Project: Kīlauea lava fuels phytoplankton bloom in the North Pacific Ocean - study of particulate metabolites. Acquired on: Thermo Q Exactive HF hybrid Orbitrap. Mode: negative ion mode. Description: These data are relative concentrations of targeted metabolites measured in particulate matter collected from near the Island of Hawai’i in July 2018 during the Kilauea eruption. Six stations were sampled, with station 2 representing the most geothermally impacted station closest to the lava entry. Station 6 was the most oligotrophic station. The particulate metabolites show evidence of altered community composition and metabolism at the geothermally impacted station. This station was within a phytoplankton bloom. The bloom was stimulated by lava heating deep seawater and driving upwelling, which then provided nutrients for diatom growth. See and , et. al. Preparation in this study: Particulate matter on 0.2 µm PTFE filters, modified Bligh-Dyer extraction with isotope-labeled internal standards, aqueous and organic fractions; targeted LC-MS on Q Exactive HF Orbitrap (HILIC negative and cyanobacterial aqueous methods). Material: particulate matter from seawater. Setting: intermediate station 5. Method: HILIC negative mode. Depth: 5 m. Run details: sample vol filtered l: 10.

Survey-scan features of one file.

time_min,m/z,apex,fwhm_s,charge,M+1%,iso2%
15.17,60.9833,5.6e5,6,-,-,-
15.17,103.9978,5.5e5,19,-,-,-
15.19,346.8721,6.1e5,42,-,-,-
15.19,118.9409,4.7e5,35,-,-,-
15.25,106.0399,1.0e6,5,-,-,-
15.25,107.0351,4.8e5,5,-,-,-
15.31,62.9961,4.1e6,372,-,-,-
15.31,60.9829,5.6e5,14,-,-,-
15.31,348.8698,4.9e5,40,-,-,-
15.38,106.0399,1.3e6,5,-,-,-
15.38,61.1147,4.3e5,21,-,-,-
15.38,60.8694,4.0e5,16,-,-,-
15.45,114.9352,4.0e5,13,-,-,-
15.48,106.0399,1.6e6,4,-,-,-
15.48,107.0352,6.9e5,5,-,-,-
15.48,109.0397,4.3e5,6,-,-,-
15.48,83.0239,3.8e5,4,-,-,-
15.58,102.9875,5.1e5,37,-,-,-
15.61,76.9688,4.3e5,206,-,-,-
15.72,60.8694,3.7e5,11,-,-,-
15.75,60.9829,5.5e5,12,-,-,-
15.78,106.0399,9.6e5,5,-,-,-
15.78,107.0352,5.6e5,5,-,-,-
15.89,320.8280,4.8e5,22,-,-,-
15.89,317.8283,3.8e5,17,-,-,-
15.89,318.8271,3.6e5,19,-,-,-
15.90,106.0399,1.3e6,6,-,-,-
15.90,238.8701,8.3e5,15,-,-,-
15.90,107.0352,4.5e5,7,-,-,-
15.90,236.8705,4.3e5,15,-,-,-
15.90,242.8730,3.8e5,15,-,-,-
15.92,240.8708,1.0e6,16,-,-,-
15.92,234.8721,6.4e5,15,-,-,-
15.93,237.8712,7.3e5,13,-,-,-
15.95,239.8713,3.9e5,16,-,-,-
16.05,80.9640,5.1e5,34,-,-,-
16.06,212.0748,5.7e7,609,1,10,5
16.06,132.9833,9.0e5,52,-,-,-
16.06,194.9054,8.0e5,64,-,-,-
16.08,60.9830,5.7e5,14,-,-,-
